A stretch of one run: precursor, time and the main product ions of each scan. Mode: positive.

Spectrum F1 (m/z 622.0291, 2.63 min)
strong (> 20 %) | 622.0289
medium (5–20 %) | 540.0059
weak (≤ 5 %) | 269.9353; 289.9426; 291.9392; 331.9544; 351.9598; 393.9713; 395.9706; 413.9774; 415.9716; 455.9869; 457.9833; 475.9947; 477.9890; 478.9926; 541.0069; 558.0155

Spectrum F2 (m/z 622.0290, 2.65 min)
strong (> 20 %) | 622.0291
medium (5–20 %) | 540.0052
weak (≤ 5 %) | 289.9425; 331.9526; 333.9493; 351.9595; 353.9560; 373.9635; 393.9698; 413.9766; 415.9734; 455.9870; 457.9803; 475.9942; 477.9892; 541.0090; 558.0173; 559.0179

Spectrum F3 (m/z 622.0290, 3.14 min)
strong (> 20 %) | 622.0291
medium (5–20 %) | 540.0058
weak (≤ 5 %) | 289.9449; 291.9398; 331.9540; 351.9602; 353.9543; 393.9698; 413.9760; 415.9727; 455.9866; 457.9824; 475.9942; 477.9893; 478.9903; 541.0094; 558.0176

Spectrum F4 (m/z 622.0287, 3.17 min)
strong (> 20 %) | 622.0286
medium (5–20 %) | 540.0056
weak (≤ 5 %) | 269.9368; 287.9475; 289.9413; 331.9542; 351.9596; 353.9560; 393.9720; 413.9753; 415.9718; 455.9885; 457.9816; 475.9933; 477.9894; 541.0088; 558.0154; 559.0210

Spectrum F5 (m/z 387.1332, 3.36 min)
strong (> 20 %) | 213.0427; 231.0528; 249.0652
medium (5–20 %) | 195.0315
weak (≤ 5 %) | 387.1322

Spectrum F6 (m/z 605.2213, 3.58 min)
strong (> 20 %) | 605.2216
medium (5–20 %) | 249.1127
weak (≤ 5 %) | 495.1581

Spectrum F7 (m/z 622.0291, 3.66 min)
strong (> 20 %) | 622.0288
medium (5–20 %) | 540.0057
weak (≤ 5 %) | 289.9424; 290.9264; 329.9575; 331.9553; 351.9575; 353.9580; 393.9708; 413.9777; 415.9725; 455.9863; 457.9833; 475.9935; 477.9883; 478.9892; 541.0089; 558.0161

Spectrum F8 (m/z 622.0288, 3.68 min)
strong (> 20 %) | 622.0291
medium (5–20 %) | 477.9885; 540.0059
weak (≤ 5 %) | 289.9424; 290.9279; 329.9560; 331.9525; 351.9597; 353.9543; 393.9716; 413.9771; 415.9730; 455.9872; 457.9867; 475.9925; 478.9903; 541.0089; 558.0159

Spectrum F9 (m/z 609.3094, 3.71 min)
strong (> 20 %) | 609.3097
weak (≤ 5 %) | 607.2298

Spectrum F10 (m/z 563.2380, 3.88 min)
strong (> 20 %) | 245.0721; 263.0806; 301.0945; 319.1059
medium (5–20 %) | 227.0587; 302.1011; 320.1082

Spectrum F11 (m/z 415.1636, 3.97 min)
strong (> 20 %) | 227.0585; 245.0692; 263.0793
medium (5–20 %) | 189.0431; 209.0481; 246.0727; 264.0820; 281.0916; 415.1635
weak (≤ 5 %) | 153.0233; 171.0322; 207.0552; 228.0616; 247.0753; 265.0835

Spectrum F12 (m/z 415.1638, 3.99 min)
strong (> 20 %) | 227.0592; 245.0694; 263.0810
medium (5–20 %) | 189.0457; 209.0486; 228.0638; 246.0671; 264.0812; 281.0917; 415.1657
weak (≤ 5 %) | 171.0331

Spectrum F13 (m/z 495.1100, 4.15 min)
strong (> 20 %) | 179.0012; 197.0116; 215.0224; 267.0536; 285.0646; 303.0300
medium (5–20 %) | 160.9902; 163.0272; 249.0424; 268.0577; 285.0254; 286.0666; 304.0356; 305.0303
weak (≤ 5 %) | 198.0164; 216.0261; 223.0276; 459.1340

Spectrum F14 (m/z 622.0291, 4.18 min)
strong (> 20 %) | 622.0288
medium (5–20 %) | 540.0063
weak (≤ 5 %) | 289.9428; 291.9381; 331.9528; 351.9594; 353.9555; 393.9715; 395.9666; 413.9757; 415.9726; 455.9878; 457.9847; 475.9934; 477.9889; 478.9906; 541.0054; 558.0153

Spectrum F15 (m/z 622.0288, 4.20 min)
strong (> 20 %) | 622.0287
medium (5–20 %) | 540.0053
weak (≤ 5 %) | 289.9431; 329.9573; 331.9529; 351.9579; 353.9561; 393.9699; 395.9667; 413.9761; 415.9724; 455.9871; 457.9813; 475.9933; 477.9885; 478.9887; 541.0074; 558.0158

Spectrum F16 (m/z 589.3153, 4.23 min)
strong (> 20 %) | 586.3040; 586.8045; 589.3123
medium (5–20 %) | 587.3104

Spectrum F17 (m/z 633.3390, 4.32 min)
strong (> 20 %) | 630.3301; 630.8343; 633.3384
medium (5–20 %) | 631.3312

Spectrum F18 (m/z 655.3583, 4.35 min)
strong (> 20 %) | 652.3468; 652.8497; 655.3510
weak (≤ 5 %) | 653.3436

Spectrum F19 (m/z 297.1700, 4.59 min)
strong (> 20 %) | 110.0598; 124.0761; 126.0930; 136.0750; 164.0694; 211.1219; 212.1308; 269.1295; 271.1449; 283.1473; 285.1595; 286.1617
medium (5–20 %) | 96.0817; 125.0829; 133.0638; 225.1353; 270.1356; 284.1492

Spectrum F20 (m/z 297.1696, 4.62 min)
strong (> 20 %) | 110.0582; 124.0742; 133.0622; 136.0742; 164.0691; 211.1231; 212.1283; 225.1378; 270.1336; 271.1423; 283.1431; 285.1590; 286.1595
medium (5–20 %) | 125.0804; 126.0900; 166.0865; 239.1584; 269.1274

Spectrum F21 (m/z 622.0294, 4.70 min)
strong (> 20 %) | 622.0289
medium (5–20 %) | 540.0059
weak (≤ 5 %) | 289.9431; 329.9586; 331.9535; 351.9591; 353.9558; 391.9743; 393.9699; 395.9641; 413.9751; 415.9727; 455.9873; 457.9827; 475.9947; 477.9889; 541.0089; 558.0163

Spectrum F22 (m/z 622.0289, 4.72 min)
strong (> 20 %) | 622.0289
medium (5–20 %) | 540.0056
weak (≤ 5 %) | 287.9467; 289.9411; 331.9530; 351.9594; 353.9526; 393.9703; 395.9664; 413.9761; 415.9717; 455.9868; 457.9823; 475.9937; 477.9896; 478.9891; 541.0073; 558.0164

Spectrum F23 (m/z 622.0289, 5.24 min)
strong (> 20 %) | 622.0286
medium (5–20 %) | 477.9890; 540.0060
weak (≤ 5 %) | 289.9436; 329.9572; 331.9540; 351.9592; 353.9539; 393.9699; 413.9753; 415.9721; 455.9880; 457.9832; 475.9937; 478.9882; 541.0081; 558.0165; 559.0208

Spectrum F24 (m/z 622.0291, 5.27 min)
strong (> 20 %) | 622.0289
medium (5–20 %) | 540.0057
weak (≤ 5 %) | 289.9429; 331.9530; 333.9469; 351.9574; 353.9561; 393.9699; 413.9764; 415.9724; 455.9870; 457.9832; 475.9933; 477.9893; 478.9864; 541.0104; 558.0168; 559.0197

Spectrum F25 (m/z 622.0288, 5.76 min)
strong (> 20 %) | 622.0291
medium (5–20 %) | 540.0062
weak (≤ 5 %) | 287.9465; 289.9420; 331.9532; 351.9615; 353.9536; 393.9703; 395.9712; 413.9771; 415.9732; 455.9872; 457.9808; 475.9922; 477.9890; 541.0084; 558.0162; 559.0226

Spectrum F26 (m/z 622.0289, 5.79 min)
strong (> 20 %) | 622.0288
medium (5–20 %) | 540.0057
weak (≤ 5 %) | 289.9428; 331.9528; 351.9585; 353.9550; 393.9690; 395.9650; 413.9763; 415.9738; 455.9867; 457.9842; 475.9939; 477.9883; 478.9873; 541.0087; 558.0160; 559.0195

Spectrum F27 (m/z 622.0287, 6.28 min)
strong (> 20 %) | 622.0289
medium (5–20 %) | 477.9888; 540.0060
weak (≤ 5 %) | 287.9449; 289.9428; 331.9548; 351.9597; 353.9554; 373.9624; 393.9704; 413.9779; 415.9733; 455.9881; 457.9830; 475.9938; 541.0095; 558.0155; 559.0223

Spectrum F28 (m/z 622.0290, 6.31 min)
strong (> 20 %) | 622.0285
medium (5–20 %) | 540.0054
weak (≤ 5 %) | 287.9478; 289.9426; 291.9412; 331.9547; 351.9584; 353.9554; 373.9626; 393.9711; 413.9756; 415.9729; 455.9873; 457.9833; 475.9928; 477.9887; 541.0084; 558.0154

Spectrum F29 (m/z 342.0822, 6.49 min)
strong (> 20 %) | 105.0333; 149.0591; 212.9840; 238.9992; 283.0265
medium (5–20 %) | 81.0339; 106.0359; 182.9724; 194.9738; 200.9827; 230.9954; 265.0131
weak (≤ 5 %) | 150.0661; 195.0102; 196.9504; 220.9930; 257.0093; 284.0308

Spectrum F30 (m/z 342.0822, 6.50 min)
strong (> 20 %) | 105.0332; 149.0598
medium (5–20 %) | 106.0362; 150.0612; 182.9718; 197.0130; 200.9833; 212.9841; 230.9973; 238.9991; 265.0133; 283.0276

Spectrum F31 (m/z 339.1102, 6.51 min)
strong (> 20 %) | 337.1041
medium (5–20 %) | 105.0325; 149.0593; 339.1069
weak (≤ 5 %) | 215.0243; 283.0267

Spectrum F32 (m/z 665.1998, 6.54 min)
strong (> 20 %) | 337.1038; 339.2506; 373.2253; 391.2391
medium (5–20 %) | 338.1105; 340.2592; 351.0774; 355.2140; 374.2299; 392.2372
weak (≤ 5 %) | 353.0705

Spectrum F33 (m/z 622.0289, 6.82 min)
strong (> 20 %) | 622.0292
medium (5–20 %) | 540.0059
weak (≤ 5 %) | 269.9380; 289.9415; 329.9596; 331.9550; 351.9576; 353.9548; 393.9694; 413.9778; 415.9725; 455.9870; 457.9812; 475.9949; 477.9897; 478.9891; 541.0093; 558.0172

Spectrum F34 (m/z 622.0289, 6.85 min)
strong (> 20 %) | 622.0287
medium (5–20 %) | 540.0060
weak (≤ 5 %) | 287.9488; 289.9440; 291.9388; 331.9527; 351.9590; 373.9645; 393.9707; 413.9774; 415.9726; 455.9872; 457.9822; 475.9933; 477.9897; 478.9914; 541.0104; 558.0167

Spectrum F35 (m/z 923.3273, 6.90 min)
strong (> 20 %) | 284.2951; 302.3044
medium (5–20 %) | 285.2974; 303.3103
weak (≤ 5 %) | 254.2855; 307.0946; 622.0330; 920.4218

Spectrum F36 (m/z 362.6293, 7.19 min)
strong (> 20 %) | 105.0329; 163.0752; 215.0222
medium (5–20 %) | 106.0372; 160.9911; 164.0781; 178.9996; 197.0124
weak (≤ 5 %) | 180.0037; 198.0167; 216.0250; 233.0347; 243.0942; 319.0469; 359.0803

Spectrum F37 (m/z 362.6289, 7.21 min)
strong (> 20 %) | 105.0331; 163.0751; 215.0219
medium (5–20 %) | 106.0360; 160.9921; 164.0781; 179.0003; 197.0111
weak (≤ 5 %) | 216.0210; 237.0442; 243.0960; 255.0518; 319.0511

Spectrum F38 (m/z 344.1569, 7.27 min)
strong (> 20 %) | 105.0330; 163.0750
medium (5–20 %) | 106.0362; 164.0780

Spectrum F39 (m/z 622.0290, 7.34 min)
strong (> 20 %) | 622.0285
medium (5–20 %) | 321.2398; 540.0059
weak (≤ 5 %) | 289.9429; 322.2419; 331.9533; 351.9599; 353.9559; 393.9693; 395.9658; 413.9753; 415.9721; 455.9857; 457.9814; 475.9942; 477.9882; 541.0081; 558.0162

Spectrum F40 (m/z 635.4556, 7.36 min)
strong (> 20 %) | 319.1948; 337.1055; 337.2038; 338.2103; 355.2172
medium (5–20 %) | 320.1989; 321.2365; 335.1282; 356.2162; 365.1363; 373.2231
weak (≤ 5 %) | 338.1069; 339.2076; 353.1762; 366.1303; 633.4123

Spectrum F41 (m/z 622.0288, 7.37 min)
strong (> 20 %) | 622.0286
medium (5–20 %) | 540.0053
weak (≤ 5 %) | 289.9437; 291.9376; 321.2401; 322.2417; 331.9523; 351.9612; 393.9707; 413.9753; 415.9706; 455.9877; 457.9802; 475.9913; 477.9898; 478.9910; 541.0088; 558.0146

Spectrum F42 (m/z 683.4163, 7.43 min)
strong (> 20 %) | 683.4082
weak (≤ 5 %) | 133.0853; 144.0761; 177.1144; 247.2049; 291.2343; 337.1045; 451.2324; 680.3992; 680.8943; 681.4070

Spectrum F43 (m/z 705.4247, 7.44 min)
strong (> 20 %) | 705.4229
medium (5–20 %) | 133.0841; 365.1396; 644.0146
weak (≤ 5 %) | 102.0655; 177.1120; 247.2080; 366.1348; 380.2412; 702.4222; 702.9145

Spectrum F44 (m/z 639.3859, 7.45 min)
strong (> 20 %) | 639.3835
weak (≤ 5 %) | 89.0604; 121.0651; 133.0871; 177.1129; 247.2047; 365.1395; 636.3724; 636.8680; 637.3710

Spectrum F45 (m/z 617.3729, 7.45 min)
strong (> 20 %) | 477.9886; 540.0054; 558.0149; 617.3693
medium (5–20 %) | 133.0875; 319.2230; 351.9586; 393.9714; 413.9760; 415.9715; 455.9874; 457.9790; 475.9958
weak (≤ 5 %) | 289.9436; 331.9502; 333.9443; 353.9571; 614.3647

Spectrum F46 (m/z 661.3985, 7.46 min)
strong (> 20 %) | 365.1381; 661.3976
medium (5–20 %) | 229.1526; 319.2247
weak (≤ 5 %) | 247.2046; 337.1043; 353.2003; 366.1382; 658.3835; 658.8820; 659.3985

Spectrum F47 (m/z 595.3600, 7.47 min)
strong (> 20 %) | 595.3556
medium (5–20 %) | 592.3492; 593.3561
weak (≤ 5 %) | 89.0607; 133.0864; 177.1092; 279.2341; 297.2340; 319.2217; 592.8484

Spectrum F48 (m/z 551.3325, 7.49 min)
strong (> 20 %) | 551.3287
medium (5–20 %) | 319.2197; 353.2069; 548.3197

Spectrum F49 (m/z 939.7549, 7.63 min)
strong (> 20 %) | 357.2314; 639.4878; 640.4913
medium (5–20 %) | 339.2209; 358.2350; 375.2414; 635.4570; 641.4927
weak (≤ 5 %) | 345.2373; 371.2102; 376.2454; 636.4611

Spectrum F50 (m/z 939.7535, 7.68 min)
strong (> 20 %) | 357.2311; 639.4860; 640.4942
medium (5–20 %) | 323.2543; 339.2184; 345.2355; 358.2363; 371.2088; 375.2377; 376.2434; 635.4478; 636.4563; 641.4896
weak (≤ 5 %) | 321.2342; 340.2227; 643.9980

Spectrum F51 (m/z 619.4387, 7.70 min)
strong (> 20 %) | 540.0060; 619.4399
medium (5–20 %) | 393.9686; 415.9736; 455.9870; 475.9951; 477.9898; 558.0151
weak (≤ 5 %) | 287.9461; 289.9402; 321.2406; 331.9529; 351.9588; 353.9586; 413.9773; 457.9847; 541.0080; 617.4225

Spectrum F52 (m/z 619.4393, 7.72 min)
strong (> 20 %) | 540.0065; 619.4395
medium (5–20 %) | 393.9706; 455.9883; 475.9942; 477.9885; 558.0156
weak (≤ 5 %) | 289.9437; 290.9256; 331.9548; 333.9494; 351.9561; 353.9580; 395.9644; 413.9757; 415.9695; 457.9831; 541.0071

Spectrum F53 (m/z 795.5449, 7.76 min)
strong (> 20 %) | 795.5446
weak (≤ 5 %) | 337.0970; 538.5195; 606.5574; 607.5603; 729.9350

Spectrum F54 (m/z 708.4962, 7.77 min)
strong (> 20 %) | 707.4928; 708.4966

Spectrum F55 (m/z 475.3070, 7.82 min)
strong (> 20 %) | 473.3438; 475.3072
medium (5–20 %) | 472.3020; 472.7978
weak (≤ 5 %) | 355.2121; 373.2227

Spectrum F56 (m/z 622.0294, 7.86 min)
strong (> 20 %) | 619.4398; 622.0293
medium (5–20 %) | 477.9890; 540.0058; 620.4424
weak (≤ 5 %) | 289.9451; 321.2396; 322.2456; 325.1990; 331.9539; 351.9599; 393.9713; 413.9765; 415.9713; 455.9880; 475.9933; 541.0094; 558.0163

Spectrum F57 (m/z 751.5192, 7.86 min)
strong (> 20 %) | 751.5191

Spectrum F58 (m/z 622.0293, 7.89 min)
strong (> 20 %) | 619.4394; 620.4431; 622.0287
medium (5–20 %) | 325.1987; 540.0062
weak (≤ 5 %) | 326.2020; 393.9693; 413.9774; 415.9732; 455.9886; 475.9918; 477.9895; 541.0109; 558.0171

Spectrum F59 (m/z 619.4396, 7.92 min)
strong (> 20 %) | 619.4398
medium (5–20 %) | 477.9890; 540.0066; 558.0167
weak (≤ 5 %) | 289.9430; 329.9556; 331.9528; 333.9489; 351.9581; 353.9572; 393.9712; 395.9623; 413.9769; 415.9722; 455.9878; 457.9843; 475.9928; 541.0095

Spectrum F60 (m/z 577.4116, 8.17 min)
strong (> 20 %) | 397.3469; 398.3510; 575.4132
medium (5–20 %) | 303.1837
weak (≤ 5 %) | 399.3549; 415.3572; 577.4186

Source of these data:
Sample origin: Homo sapiens
Acquired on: maXis
Study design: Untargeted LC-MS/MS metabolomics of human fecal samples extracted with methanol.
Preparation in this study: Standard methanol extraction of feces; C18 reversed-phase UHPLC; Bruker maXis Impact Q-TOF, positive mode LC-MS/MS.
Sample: material: feces; extract: methanol; method: C18 RP-UHPLC, positive mode, maXis Impact
Study: DDW fecal samples
Keywords: human, fecal
MassIVE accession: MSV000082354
